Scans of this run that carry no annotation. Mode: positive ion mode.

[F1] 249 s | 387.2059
387.2055 : 100
285.1677 : 51
124.9916 : 14
286.1730 : 7
385.1877 : 7
385.1647 : 5

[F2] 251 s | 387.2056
387.2052 : 100
285.1683 : 46
124.9912 : 15
385.1877 : 8
286.1701 : 6
385.2247 : 4
133.0733 : 3
327.1820 : 2

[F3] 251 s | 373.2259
373.2261 : 100
371.2095 : 30
297.2766 : 2

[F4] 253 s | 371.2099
371.2102 : 100
369.1942 : 2
369.1579 : 1
157.0759 : 1
119.0536 : 1
133.0715 : 1
145.0737 : 1
107.0532 : 1
91.0205 : 1
173.1102 : 1
143.0568 : 1
147.0887 : 1

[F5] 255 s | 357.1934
357.1934 : 100
355.1772 : 34
156.0106 : 17
130.9730 : 14
339.1833 : 8
147.0034 : 8
148.9867 : 7
293.0389 : 7
315.1514 : 7
285.1690 : 7
158.9712 : 5
176.9847 : 5
98.9428 : 4
166.9981 : 4
105.0377 : 4
311.0526 : 4
119.0550 : 4
145.0748 : 4

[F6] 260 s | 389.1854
387.2052 : 100
389.1850 : 95
341.1659 : 20
355.1803 : 15
133.0722 : 12
95.0521 : 12
105.0371 : 10
159.0909 : 10
157.0728 : 9
371.1702 : 8
131.0558 : 8
161.0732 : 8
285.1653 : 7
302.1346 : 7
345.1661 : 7
145.0730 : 7
119.0538 : 7
257.1397 : 7

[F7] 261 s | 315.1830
161.0716 : 100
119.0556 : 83
105.0379 : 81
133.0728 : 73
145.0749 : 69
149.0701 : 62
131.0575 : 59
107.0537 : 59
175.0879 : 53
157.0751 : 53
135.0524 : 52
143.0585 : 50
173.1087 : 47
109.0329 : 45
183.0944 : 40
179.0837 : 39
147.0900 : 38
171.0932 : 37

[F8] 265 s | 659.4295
341.1979 : 100
342.2015 : 21
345.2291 : 14
339.1815 : 8
343.2101 : 8

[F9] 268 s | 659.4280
341.1979 : 100
342.2018 : 23
339.1824 : 23
345.2299 : 22
343.2126 : 14
340.1851 : 7

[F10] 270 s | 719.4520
371.2105 : 100
372.2134 : 28
369.1943 : 11
373.2203 : 7
373.1922 : 4

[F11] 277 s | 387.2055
341.1983 : 100
327.1812 : 32
342.2003 : 22
387.2039 : 19
385.2257 : 17
283.1522 : 12
275.1105 : 10
355.1774 : 9
370.2015 : 8
369.1951 : 8
219.0798 : 8
385.1899 : 8
189.0674 : 7
328.1833 : 7
287.1499 : 5
205.0632 : 5
159.0898 : 4

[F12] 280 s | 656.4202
341.1979 : 100
339.1823 : 31
342.2011 : 16
340.1842 : 6
337.1673 : 5
337.0942 : 5
343.2129 : 4

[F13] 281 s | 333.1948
165.0665 : 100
203.0860 : 33
149.0695 : 15
189.0688 : 14
177.0677 : 13
137.0681 : 12
166.0697 : 10
205.1017 : 7
283.1541 : 7
301.1659 : 7
191.0845 : 6
109.0699 : 5
119.0553 : 5
145.0745 : 5
107.0537 : 5
204.0899 : 5
121.0705 : 4
175.0874 : 4

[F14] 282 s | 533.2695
533.2693 : 100
165.0674 : 4
375.1429 : 4
449.1767 : 4
357.1273 : 3
375.1758 : 2
407.1664 : 2
393.1527 : 2
204.0752 : 2
159.0938 : 2
341.1993 : 2
185.0187 : 2
473.2429 : 2
187.1276 : 2
173.1082 : 2
359.1722 : 2
531.2887 : 2
161.0696 : 2

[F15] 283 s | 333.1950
165.0666 : 100
203.0863 : 41
149.0688 : 21
189.0686 : 19
107.0535 : 13
133.0728 : 12
119.0554 : 12
135.0515 : 12
177.0680 : 12
105.0384 : 11
137.0671 : 10
159.0902 : 10
109.0692 : 10
161.0706 : 9
145.0744 : 9
191.0844 : 9
175.0879 : 9
131.0574 : 8

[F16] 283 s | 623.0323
623.0317 : 100
540.0039 : 79
477.9851 : 28
558.0153 : 26
475.9896 : 16
393.9621 : 16
455.9809 : 15
415.9660 : 12
413.9691 : 11
541.0046 : 8
331.9424 : 8
351.9493 : 6
289.9305 : 6
457.9762 : 5

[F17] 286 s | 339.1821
339.1827 : 100
119.0563 : 3
159.0919 : 2
107.0522 : 2
173.1086 : 2
145.0754 : 2
149.0706 : 2
135.0881 : 2
79.0180 : 2
177.1060 : 2
133.0744 : 2
161.0690 : 1
105.0372 : 1
337.2285 : 1
157.0763 : 1
147.0916 : 1
93.0341 : 1
185.1097 : 1

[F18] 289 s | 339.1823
339.1823 : 100
159.0917 : 7
107.0542 : 6
145.0737 : 6
337.1656 : 5
133.0734 : 4
157.0787 : 4
121.0719 : 4
119.0551 : 3
91.0197 : 3
147.0896 : 3
135.0885 : 3
143.0570 : 3
185.1118 : 3
95.0522 : 2
129.0407 : 2
173.1095 : 2
187.1261 : 2

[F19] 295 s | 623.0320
623.0327 : 100
540.0035 : 77
477.9848 : 31
558.0154 : 30
475.9893 : 17
455.9820 : 17
393.9630 : 17
541.0071 : 10
415.9647 : 9
331.9428 : 9
413.9699 : 8
351.9510 : 6
311.1859 : 5
289.9294 : 5
457.9757 : 4
478.9827 : 4

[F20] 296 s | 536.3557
536.3557 : 100
104.0749 : 68
132.0742 : 28
178.0848 : 7
133.0732 : 3

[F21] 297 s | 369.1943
369.1939 : 100
107.0539 : 2
91.0194 : 2
159.0920 : 2
161.0741 : 1
121.0707 : 1
169.0813 : 1
341.1664 : 1
98.9431 : 1
93.0353 : 1
119.0560 : 1
187.1264 : 1
135.0883 : 1
367.1840 : 1
147.0918 : 1
173.1100 : 1
225.0357 : 1
131.0565 : 1

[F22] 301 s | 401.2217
401.2220 : 100
341.1966 : 34
399.2055 : 18
383.2089 : 10
357.2295 : 8
277.1624 : 6
342.2017 : 6
119.0563 : 3
384.2154 : 3
359.1779 : 2
339.1816 : 2
159.0876 : 2
145.0742 : 2
173.1068 : 2
339.1483 : 2
323.1867 : 2
343.2156 : 2
386.2609 : 2

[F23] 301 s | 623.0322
623.0319 : 100
540.0037 : 92
477.9850 : 33
558.0154 : 27
393.9630 : 19
475.9891 : 16
455.9821 : 15
415.9639 : 12
413.9698 : 11
541.0091 : 9
331.9420 : 8
351.9497 : 6
457.9776 : 6
289.9305 : 5
353.9467 : 5
125.9624 : 5
269.9211 : 4

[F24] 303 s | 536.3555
536.3557 : 100
104.0746 : 63
132.0736 : 21
105.0779 : 4

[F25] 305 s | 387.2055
387.2047 : 100
385.2254 : 55
341.1673 : 36
359.1806 : 34
183.0940 : 19
253.1795 : 18
225.1473 : 14
145.0735 : 14
159.0911 : 14
157.0753 : 13
133.0721 : 13
325.2043 : 11
323.1548 : 11
119.0556 : 11
171.0953 : 10
147.0892 : 10
169.0782 : 9
185.1089 : 9

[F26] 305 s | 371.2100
371.2101 : 100
369.1938 : 14
203.0452 : 2
84.9935 : 2
311.1840 : 2
145.0734 : 2
119.0563 : 2
133.0715 : 1
277.1282 : 1
93.0360 : 1
149.0692 : 1
173.1102 : 1
109.0709 : 1
105.0370 : 1
165.0653 : 1
143.0591 : 1
195.0091 : 1
131.0561 : 1

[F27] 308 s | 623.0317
623.0317 : 100
540.0035 : 79
477.9839 : 29
558.0151 : 26
475.9903 : 16
393.9623 : 15
455.9830 : 13
415.9658 : 11
413.9708 : 10
541.0063 : 7
331.9426 : 7
351.9498 : 5
457.9787 : 4
289.9290 : 4
478.9833 : 4
333.9369 : 4
269.9231 : 4
353.9457 : 4

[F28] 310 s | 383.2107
383.2112 : 100
323.1876 : 25
105.0377 : 21
121.0704 : 20
149.0697 : 19
145.0750 : 18
107.0533 : 17
133.0719 : 17
147.0895 : 15
163.0875 : 14
161.0731 : 14
93.0368 : 13
159.0910 : 12
119.0554 : 12
157.0755 : 11
199.1258 : 10
357.1563 : 10
131.0573 : 9

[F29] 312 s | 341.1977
341.1983 : 100
159.0912 : 12
339.1836 : 9
175.0866 : 7
173.1093 : 7
109.0339 : 7
183.0930 : 6
169.0767 : 6
107.0532 : 6
119.0548 : 6
131.0574 : 5
209.1102 : 5
283.1898 : 5
145.0749 : 4
149.0731 : 4
157.0770 : 4
121.0707 : 4
171.0901 : 4

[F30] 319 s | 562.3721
562.3723 : 100
104.0746 : 68
132.0733 : 26
178.0840 : 7
105.0794 : 5
86.0606 : 3

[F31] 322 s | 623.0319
623.0315 : 100
540.0039 : 83
477.9846 : 29
558.0146 : 27
475.9899 : 17
393.9623 : 17
455.9818 : 14
413.9693 : 11
415.9654 : 9
541.0047 : 8
331.9433 : 8
351.9503 : 6
289.9292 : 6
457.9798 : 5
353.9445 : 4
327.2177 : 4

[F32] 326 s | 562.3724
562.3731 : 100
104.0747 : 72
132.0734 : 22
105.0783 : 5

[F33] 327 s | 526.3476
426.2276 : 100
99.0109 : 62
298.1803 : 45
258.0945 : 40
428.2251 : 38
427.2294 : 26
104.0750 : 23
240.0828 : 20
262.2009 : 20
184.0515 : 19
492.3403 : 17
181.0040 : 15
224.0860 : 12
300.1779 : 11
429.2272 : 10
524.2710 : 10
124.9696 : 9
396.2238 : 9

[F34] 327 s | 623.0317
623.0316 : 100
540.0038 : 82
477.9855 : 30
558.0164 : 27
475.9892 : 18
455.9819 : 14
393.9623 : 14
413.9694 : 11
415.9662 : 11
331.9428 : 9
541.0076 : 8
457.9775 : 5
351.9488 : 5
289.9297 : 5

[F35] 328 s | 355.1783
355.1782 : 100
298.1431 : 12
146.0074 : 5
105.0368 : 4
171.0949 : 4
175.0863 : 4
182.0947 : 4
160.0244 : 3
145.0734 : 3
149.0699 : 3
161.0695 : 3
327.1480 : 3
157.0763 : 3
119.0536 : 3
147.0903 : 3
133.0732 : 3
283.1115 : 3
98.9428 : 3

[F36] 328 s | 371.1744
371.1725 : 100
369.1919 : 27
299.1488 : 25
300.1503 : 4
119.0558 : 3
159.0901 : 3
105.0380 : 3
145.0738 : 3
143.0594 : 3
95.0507 : 2
131.0569 : 2
133.0712 : 2
107.0543 : 2
157.0744 : 2
185.1106 : 2
301.1556 : 2
169.0806 : 2
147.0123 : 2

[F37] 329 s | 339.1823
339.1823 : 100
133.0730 : 3
93.0356 : 3
171.0957 : 2
337.1606 : 2
105.0365 : 2
159.0920 : 2
119.0546 : 2
131.0569 : 2
149.0703 : 2
123.0881 : 2
135.0886 : 2
134.0587 : 2
161.1081 : 1
173.1100 : 1
294.2664 : 1
95.0153 : 1
145.0742 : 1

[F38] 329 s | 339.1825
339.1822 : 100
133.0741 : 3
131.0564 : 3
135.0882 : 3
161.0697 : 3
107.0551 : 2
119.0558 : 2
93.0350 : 2
105.0364 : 2
161.1062 : 2
183.0934 : 2
185.1102 : 2
95.0501 : 2
145.0742 : 2
283.1894 : 1
111.0494 : 1
147.0891 : 1
91.0177 : 1

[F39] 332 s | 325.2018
325.2033 : 100
323.1880 : 34
286.2366 : 25
107.0537 : 17
145.0729 : 16
105.0369 : 14
121.0707 : 13
147.0900 : 11
143.0574 : 11
159.0913 : 10
157.0750 : 10
131.0574 : 9
161.1062 : 9
180.0733 : 8
248.1065 : 8
171.0926 : 7
109.0696 : 7
255.0952 : 7

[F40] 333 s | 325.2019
325.2021 : 100
180.0755 : 36
189.0810 : 22
171.0689 : 10
121.0710 : 9
248.1062 : 8
119.0556 : 8
241.0960 : 7
255.0938 : 7
105.0379 : 7
93.0365 : 7
294.1153 : 6
161.0470 : 6
249.0844 : 6
155.0491 : 5
145.0739 : 5
181.0797 : 5
133.0728 : 5

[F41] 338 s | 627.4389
325.2020 : 100
322.1934 : 23
326.2055 : 22
322.6950 : 10
327.2162 : 9
323.1926 : 5
180.0758 : 4
359.1790 : 4

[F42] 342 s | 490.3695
490.3698 : 100
104.0748 : 75
132.0735 : 23
105.0784 : 4

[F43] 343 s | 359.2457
359.2464 : 100
341.1669 : 10
357.1959 : 6
297.1682 : 6
357.2270 : 5
105.0377 : 5
107.0544 : 5
147.0892 : 4
143.0587 : 4
161.0704 : 4
119.0568 : 4
133.0737 : 4
131.0587 : 4
159.0897 : 3
145.0757 : 3
299.1857 : 3
183.0949 : 3
121.0700 : 3

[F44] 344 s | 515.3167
515.3160 : 100
104.0747 : 10
132.0740 : 4
203.0330 : 2
178.0844 : 1
216.0433 : 1
259.0603 : 1
513.3452 : 1
185.0215 : 1
156.0093 : 1
359.1809 : 1

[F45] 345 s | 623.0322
623.0320 : 100
540.0026 : 83
477.9845 : 29
558.0145 : 27
393.9636 : 20
475.9893 : 16
455.9820 : 13
415.9658 : 11
413.9700 : 10
331.9422 : 9
541.0093 : 8
154.9843 : 8
325.2014 : 7
252.9703 : 6
351.9506 : 5
457.9782 : 5
353.9455 : 5
289.9298 : 5

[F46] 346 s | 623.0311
623.0319 : 100
540.0044 : 80
558.0150 : 29
477.9851 : 27
475.9907 : 16
455.9820 : 16
393.9633 : 14
415.9643 : 12
325.2028 : 11
541.0085 : 11
154.9854 : 10
252.9707 : 9
413.9685 : 8
331.9434 : 8
351.9499 : 7
457.9781 : 6
234.9580 : 5
289.9303 : 5

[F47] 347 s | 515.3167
515.3150 : 100
104.0742 : 15
513.3480 : 13
341.1664 : 8
457.2819 : 6
95.0512 : 6
107.0539 : 6
357.1620 : 6
133.0747 : 5
120.0622 : 5
512.3347 : 5
325.2018 : 5
223.1210 : 5
453.2848 : 5
455.3046 : 4
155.0606 : 4
147.0922 : 4
178.0865 : 4

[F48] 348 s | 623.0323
623.0317 : 100
540.0037 : 88
477.9846 : 32
558.0146 : 24
393.9628 : 16
455.9825 : 14
475.9889 : 14
415.9659 : 12
413.9710 : 11
541.0058 : 9
351.9485 : 8
325.2035 : 8
331.9426 : 7
154.9835 : 6
478.9829 : 6
289.9308 : 5
353.9461 : 5
457.9788 : 4

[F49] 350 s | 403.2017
371.1725 : 100
403.2009 : 43
329.1588 : 16
372.1768 : 15
283.2503 : 13
84.9925 : 12
401.2200 : 12
400.3360 : 11
349.1892 : 11
347.1747 : 10
401.3355 : 10
284.2561 : 9
341.1665 : 8
105.0381 : 8
251.1072 : 8
207.0958 : 7
233.0582 : 7
187.1262 : 7

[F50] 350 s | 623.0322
623.0309 : 100
540.0042 : 79
477.9847 : 33
558.0146 : 29
475.9893 : 17
455.9830 : 16
393.9620 : 16
415.9654 : 11
413.9699 : 9
541.0066 : 9
331.9442 : 8
457.9803 : 6
289.9288 : 5
351.9497 : 5
311.9340 : 4
353.9427 : 4
373.9561 : 4

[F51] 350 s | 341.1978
341.1964 : 100
147.0901 : 40
169.0769 : 31
339.1833 : 29
149.0704 : 28
285.2064 : 28
177.1394 : 27
93.0356 : 27
105.0378 : 26
119.0555 : 26
159.0927 : 24
173.1104 : 24
187.1278 : 22
145.0717 : 22
171.0933 : 22
157.0738 : 22
161.0727 : 20
211.1288 : 18

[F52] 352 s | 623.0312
623.0315 : 100
540.0043 : 79
477.9852 : 33
558.0154 : 24
475.9892 : 17
393.9621 : 16
455.9824 : 15
413.9706 : 11
415.9656 : 10
541.0057 : 10
331.9409 : 6
325.2037 : 6
351.9492 : 6
289.9292 : 6
457.9762 : 4
287.9335 : 4
290.9138 : 4

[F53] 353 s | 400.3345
84.9931 : 100
400.3350 : 77
341.2575 : 17
144.0755 : 15
239.2188 : 6
85.9973 : 5

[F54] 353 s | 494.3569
184.0507 : 100
494.3566 : 83
104.0747 : 74
124.9706 : 41
240.0822 : 32
181.0036 : 30
86.0612 : 13
166.0377 : 8
313.2618 : 7
185.0544 : 6
438.2947 : 4

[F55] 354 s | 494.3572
184.0510 : 100
494.3560 : 84
104.0743 : 78
124.9703 : 34
86.0609 : 24
240.0825 : 24
181.0037 : 20
166.0401 : 10
185.0531 : 5
154.9854 : 5
313.2616 : 4

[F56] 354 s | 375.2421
375.2408 : 100
313.0729 : 11
306.0633 : 8
307.0543 : 7
298.0467 : 7
373.1921 : 7
159.0898 : 6
107.0527 : 5
155.0600 : 5
133.0719 : 5
315.0645 : 5
373.2248 : 4
121.0707 : 4
304.0624 : 4
157.0753 : 4
111.0482 : 4
171.0927 : 4
183.0943 : 4

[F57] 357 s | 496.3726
104.0746 : 100
184.0511 : 95
496.3708 : 46
124.9695 : 29
494.3553 : 17
86.0613 : 16
105.0779 : 9
181.0032 : 7
185.0535 : 6
166.0390 : 6

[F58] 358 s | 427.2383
367.2138 : 100
427.2363 : 34
368.2183 : 26
159.0915 : 21
367.1732 : 20
145.0739 : 20
197.1089 : 20
173.1093 : 19
147.0894 : 17
171.0950 : 17
425.2213 : 16
119.0554 : 15
187.1248 : 15
105.0379 : 13
201.1429 : 13
183.0937 : 13
131.0588 : 13
227.1608 : 11

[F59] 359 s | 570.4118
258.0942 : 100
104.0747 : 56
538.3823 : 34
184.0507 : 17
539.3836 : 9
259.0978 : 9
86.0628 : 6
240.0820 : 5
520.3851 : 4
145.0755 : 4
124.9685 : 4

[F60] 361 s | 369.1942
369.1947 : 100
309.2097 : 14
367.2156 : 12
171.0913 : 12
145.0760 : 11
159.0903 : 10
147.0907 : 10
326.3315 : 10
135.0885 : 10
283.2540 : 9
296.3208 : 9
131.0592 : 9
121.0707 : 8
107.0551 : 8
133.0729 : 7
307.1432 : 7
157.0733 : 6
289.1352 : 6

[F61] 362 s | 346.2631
346.2634 : 100
121.0705 : 21
107.0540 : 19
161.0713 : 16
177.1396 : 16
147.0904 : 16
159.0931 : 15
119.0556 : 15
145.0757 : 14
328.2526 : 14
93.0349 : 14
135.0874 : 13
285.2065 : 12
267.1974 : 12
185.1095 : 12
109.0331 : 12
81.0334 : 12
183.0961 : 12

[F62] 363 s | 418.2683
418.2682 : 100
354.2667 : 36
218.1326 : 24
355.2715 : 11
150.0628 : 6
403.2477 : 5
219.1393 : 4
145.0766 : 3
359.1746 : 3
286.1964 : 2
357.2198 : 2
107.0560 : 2
198.0366 : 2
136.0434 : 2
281.1238 : 2
389.1837 : 2
359.2157 : 2
93.0356 : 2

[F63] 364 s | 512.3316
98.9514 : 100
154.9852 : 85
172.9973 : 52
88.0047 : 50
425.2948 : 47
327.3143 : 46
106.0175 : 37
75.0068 : 24
185.9936 : 23
426.2978 : 13
85.0657 : 13
407.2856 : 12
328.3192 : 10
99.0835 : 8
113.1016 : 8
324.3161 : 8
210.0316 : 8
71.0481 : 7

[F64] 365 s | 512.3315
98.9509 : 100
154.9848 : 72
172.9971 : 42
88.0047 : 38
327.3145 : 34
106.0181 : 32
425.2961 : 25
75.0064 : 16
85.0660 : 15
185.9944 : 15
407.2846 : 10
402.2546 : 9
71.0475 : 7
328.3185 : 7
426.2989 : 7
99.0845 : 5
127.1190 : 4
324.3153 : 4

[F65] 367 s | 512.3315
98.9511 : 100
154.9846 : 95
172.9975 : 53
88.0040 : 51
306.3029 : 50
324.3137 : 47
327.3134 : 46
478.3236 : 41
425.2970 : 34
106.0173 : 34
185.9926 : 22
404.2846 : 17
338.2937 : 17
460.3141 : 16
85.0656 : 16
307.3090 : 15
325.3165 : 14
75.0079 : 13

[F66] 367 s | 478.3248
306.3028 : 100
324.3148 : 81
478.3253 : 37
404.2843 : 34
96.0476 : 29
460.3153 : 26
307.3059 : 26
325.3175 : 20
114.0612 : 19
476.2927 : 16
405.2875 : 9
194.0377 : 9
154.9857 : 7
378.2120 : 5
475.2864 : 5
461.3196 : 4
364.1650 : 4

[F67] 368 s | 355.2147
355.2130 : 100
169.0757 : 16
353.1936 : 16
91.0202 : 16
145.0739 : 15
119.0582 : 15
147.0541 : 14
121.0726 : 14
171.0922 : 12
95.0535 : 11
157.0735 : 10
221.0965 : 10
135.0530 : 9
143.0583 : 9
159.0909 : 9
109.0681 : 8
225.0607 : 8
187.0907 : 8

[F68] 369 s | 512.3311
98.9512 : 100
154.9841 : 60
327.3142 : 30
88.0046 : 29
425.2959 : 24
172.9991 : 23
106.0178 : 20
104.0753 : 16
185.9936 : 14
478.3313 : 13
107.0529 : 13
121.0728 : 13
473.3525 : 13
479.3521 : 12
75.0071 : 11
133.0724 : 11
510.3844 : 10
338.2977 : 10

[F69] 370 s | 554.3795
258.0941 : 100
104.0748 : 50
240.0821 : 49
520.3732 : 45
181.0032 : 26
184.0510 : 23
124.9707 : 20
521.3766 : 15
86.0613 : 9
259.0975 : 8
241.0846 : 5

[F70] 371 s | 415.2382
415.2384 : 100
355.2145 : 42
397.3389 : 19
379.3277 : 14
159.0924 : 12
356.2180 : 10
185.1102 : 9
211.1279 : 7
253.1782 : 6
398.3426 : 5
147.0906 : 5
271.1893 : 5
133.0725 : 5
121.0709 : 5
161.1067 : 4
145.0741 : 4
135.0895 : 4
107.0531 : 4

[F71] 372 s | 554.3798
258.0939 : 100
224.0860 : 52
240.0814 : 49
104.0748 : 44
520.3737 : 42
184.0516 : 32
181.0033 : 26
124.9702 : 21
521.3764 : 12
259.0988 : 10
86.0609 : 9
166.0382 : 6
225.0903 : 5
241.0845 : 5
312.1066 : 4

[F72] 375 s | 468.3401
294.3017 : 100
312.3138 : 24
295.3058 : 22
98.9512 : 10
466.3237 : 10
154.9847 : 9
448.3123 : 6
392.2843 : 6
313.3162 : 5
327.3155 : 4

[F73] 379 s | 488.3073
445.2639 : 100
176.9695 : 31
446.2658 : 21
447.2800 : 13
488.3049 : 8
365.2922 : 7
427.2510 : 7
120.9363 : 6
104.0730 : 5
194.9803 : 5

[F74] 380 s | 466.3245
294.3023 : 100
312.3141 : 25
295.3055 : 24
313.3166 : 8
154.9848 : 7
392.2857 : 7
464.2307 : 6
466.3221 : 6
448.3123 : 6

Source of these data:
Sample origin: Sarcophyton trocheliophorum
Mass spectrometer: maXis
Preparation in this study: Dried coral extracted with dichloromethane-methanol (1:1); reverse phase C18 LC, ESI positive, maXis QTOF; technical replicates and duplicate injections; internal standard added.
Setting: Turtle Cove
Extract: dichloromethane-methanol (1:1)
Method: C18 reverse phase, ESI positive, maXis
Material: soft coral crude extract
Latitude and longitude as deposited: 7.08 N, 134.26 E
Data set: Sarcophyton coral samples from Palau
